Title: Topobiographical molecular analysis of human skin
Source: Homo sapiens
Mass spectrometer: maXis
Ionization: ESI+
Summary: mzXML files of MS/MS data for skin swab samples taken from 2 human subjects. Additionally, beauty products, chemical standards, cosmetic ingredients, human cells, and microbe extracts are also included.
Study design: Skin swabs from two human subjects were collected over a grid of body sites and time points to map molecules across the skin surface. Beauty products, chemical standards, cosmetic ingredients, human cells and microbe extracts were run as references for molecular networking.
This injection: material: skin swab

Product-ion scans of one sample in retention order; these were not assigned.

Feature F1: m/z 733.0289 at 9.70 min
115.111 (15.23)
117.091 (46.10)
173.153 (34.79)
231.198 (19.13)
280.182 (17.83)
349.250 (10.88)
695.441 (15.23)
698.491 (14.36)
724.505 (17.83)
725.012 (12.61)
728.519 (35.21)
729.013 (100.00)
729.516 (87.86)
730.013 (31.74)
730.061 (39.14)
730.513 (22.62)
730.551 (13.05)
730.607 (11.74)
731.016 (12.61)

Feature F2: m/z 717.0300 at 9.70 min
115.111 (23.89)
117.091 (22.09)
173.154 (61.08)
174.156 (9.91)
175.133 (7.68)
214.158 (4.38)
231.195 (24.49)
232.197 (6.30)
233.175 (19.09)
234.178 (4.98)
269.719 (10.02)
270.220 (9.84)
289.237 (11.41)
290.241 (7.14)
291.217 (6.84)
298.740 (16.03)
299.242 (4.80)
301.218 (10.38)
327.762 (11.71)
328.261 (5.10)
330.739 (4.14)
347.279 (6.90)
349.256 (4.38)
356.783 (7.39)
405.320 (4.98)
714.039 (100.00)
714.541 (80.86)
715.041 (31.52)

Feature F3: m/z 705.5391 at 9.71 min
115.112 (28.08)
117.090 (26.51)
173.152 (100.00)
174.157 (19.17)
175.134 (14.70)
231.195 (41.48)
232.190 (7.61)
233.178 (19.69)
234.170 (7.09)
247.192 (11.55)
249.207 (12.60)
269.252 (6.82)
289.235 (22.31)
291.220 (22.84)
320.243 (6.82)
347.273 (8.40)
349.256 (18.37)
365.132 (16.27)
385.817 (6.82)
407.259 (6.82)
407.300 (18.37)
465.353 (11.55)
523.378 (17.59)
532.382 (7.61)
619.447 (11.29)
639.469 (8.14)
697.515 (7.09)
703.500 (16.27)

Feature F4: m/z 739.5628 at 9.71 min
115.112 (10.10)
173.153 (8.01)
174.126 (2.53)
174.154 (2.53)
175.139 (2.42)
231.199 (2.74)
269.247 (2.85)
343.787 (2.53)
370.799 (2.53)
575.471 (3.07)
641.938 (2.64)
698.345 (2.85)
714.045 (5.16)
714.536 (3.73)
715.025 (2.96)
728.046 (4.39)
728.550 (3.51)
729.064 (2.64)
735.498 (13.72)
735.994 (28.32)
736.493 (21.41)
736.567 (86.82)
736.991 (14.05)
737.066 (100.00)
737.235 (2.85)
737.458 (3.29)
737.501 (7.68)
737.574 (42.26)

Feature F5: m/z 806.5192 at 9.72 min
115.111 (8.14)
116.116 (11.72)
173.152 (11.40)
231.192 (8.47)
311.228 (7.82)
347.272 (9.12)
371.240 (9.12)
453.252 (7.82)
722.546 (31.93)
723.052 (22.16)
723.561 (10.10)
724.047 (21.17)
725.031 (92.82)
725.530 (87.94)
726.033 (38.77)
726.535 (11.72)
727.507 (98.39)
727.605 (8.14)
728.007 (100.00)
728.516 (44.95)
729.022 (18.90)
737.479 (9.77)
769.468 (8.14)
803.610 (9.45)
803.998 (9.77)
804.060 (10.75)
804.479 (9.77)
804.567 (19.54)

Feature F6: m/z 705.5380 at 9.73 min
115.111 (57.03)
117.092 (31.42)
159.139 (11.22)
173.154 (100.00)
175.133 (42.31)
231.158 (8.33)
231.195 (83.98)
232.198 (13.46)
233.172 (45.51)
249.206 (14.10)
261.204 (14.75)
289.236 (19.87)
290.230 (16.99)
291.218 (23.72)
291.723 (8.33)
347.277 (13.78)
349.257 (19.23)
365.136 (14.43)
369.755 (8.65)
405.326 (9.61)
407.297 (10.58)
465.344 (16.03)
523.387 (14.10)
532.409 (8.65)
626.438 (9.30)
639.446 (10.89)
640.492 (13.46)
702.995 (9.61)

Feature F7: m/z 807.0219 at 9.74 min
115.075 (6.52)
115.112 (8.22)
173.150 (10.48)
231.192 (8.78)
427.295 (9.63)
429.286 (8.50)
713.851 (7.93)
722.556 (9.06)
723.057 (20.96)
723.549 (23.51)
724.067 (11.90)
725.034 (41.92)
725.533 (54.69)
726.031 (12.18)
726.534 (8.78)
727.506 (96.34)
728.009 (100.00)
728.511 (47.31)
729.005 (8.78)
729.334 (7.37)
729.504 (9.06)
803.083 (9.35)
803.630 (7.08)
804.083 (10.77)
804.267 (7.37)
804.576 (10.48)
805.097 (9.63)
805.429 (6.80)

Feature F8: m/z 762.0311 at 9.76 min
127.144 (6.47)
171.135 (6.79)
201.160 (7.77)
209.124 (7.77)
233.167 (7.12)
235.202 (6.15)
249.086 (6.79)
253.222 (10.68)
254.219 (6.79)
257.263 (7.12)
267.110 (7.45)
281.248 (10.68)
340.881 (6.15)
371.232 (7.12)
429.278 (7.12)
475.287 (6.47)
482.234 (6.47)
602.678 (6.15)
723.572 (7.12)
727.507 (100.00)
728.007 (55.32)
728.519 (44.34)
729.017 (11.98)
735.464 (6.47)
742.013 (7.45)
743.501 (6.47)
759.480 (6.79)
760.059 (7.77)

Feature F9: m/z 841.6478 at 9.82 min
115.112 (8.13)
117.090 (7.10)
173.153 (17.42)
174.156 (2.35)
175.133 (3.79)
231.195 (7.59)
233.174 (4.44)
830.120 (2.22)
838.635 (67.48)
839.138 (100.00)
839.638 (42.31)
840.140 (24.15)

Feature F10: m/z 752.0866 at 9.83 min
108.086 (28.36)
115.078 (35.13)
115.114 (31.08)
116.118 (25.67)
117.090 (100.00)
131.106 (29.73)
163.147 (31.08)
173.152 (93.19)
174.152 (29.73)
175.124 (28.36)
175.956 (35.13)
209.072 (25.67)
231.192 (28.36)
233.187 (25.67)
243.943 (74.31)
314.192 (28.36)
430.290 (31.08)
447.880 (27.02)
469.341 (27.02)
569.874 (33.77)
614.119 (29.73)
679.896 (31.08)
695.118 (32.42)
704.664 (33.77)
743.555 (41.88)
747.860 (28.36)
749.681 (40.54)
750.058 (28.36)

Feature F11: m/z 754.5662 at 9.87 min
141.113 (6.03)
149.097 (6.61)
173.152 (17.53)
184.140 (7.18)
226.954 (12.65)
231.198 (5.75)
243.941 (5.75)
277.917 (6.90)
289.233 (6.03)
299.882 (7.18)
301.209 (6.61)
301.713 (8.91)
311.306 (6.03)
341.171 (5.75)
356.777 (5.75)
429.292 (6.32)
543.385 (5.75)
565.285 (5.75)
618.858 (5.75)
620.818 (7.18)
639.594 (6.32)
727.176 (6.90)
743.551 (6.32)
751.568 (80.76)
751.671 (8.62)
752.073 (100.00)
752.293 (6.90)
752.576 (70.70)

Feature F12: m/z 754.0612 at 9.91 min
113.059 (7.30)
115.111 (18.92)
117.093 (11.35)
173.156 (5.40)
175.142 (5.40)
177.105 (5.94)
205.959 (7.03)
214.157 (5.68)
230.192 (5.40)
241.192 (6.76)
272.203 (9.19)
272.932 (5.68)
386.302 (5.14)
405.330 (5.14)
408.740 (5.14)
463.373 (5.14)
480.393 (7.30)
497.485 (5.40)
529.404 (6.49)
711.663 (5.40)
720.543 (7.03)
743.068 (8.11)
744.059 (8.65)
747.045 (6.76)
751.066 (5.40)
751.573 (100.00)
752.073 (97.85)
752.405 (7.57)

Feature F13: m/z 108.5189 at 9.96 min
89.010 (20.00)
90.010 (25.71)
96.882 (22.85)
98.009 (24.76)
98.997 (18.09)
99.013 (100.00)
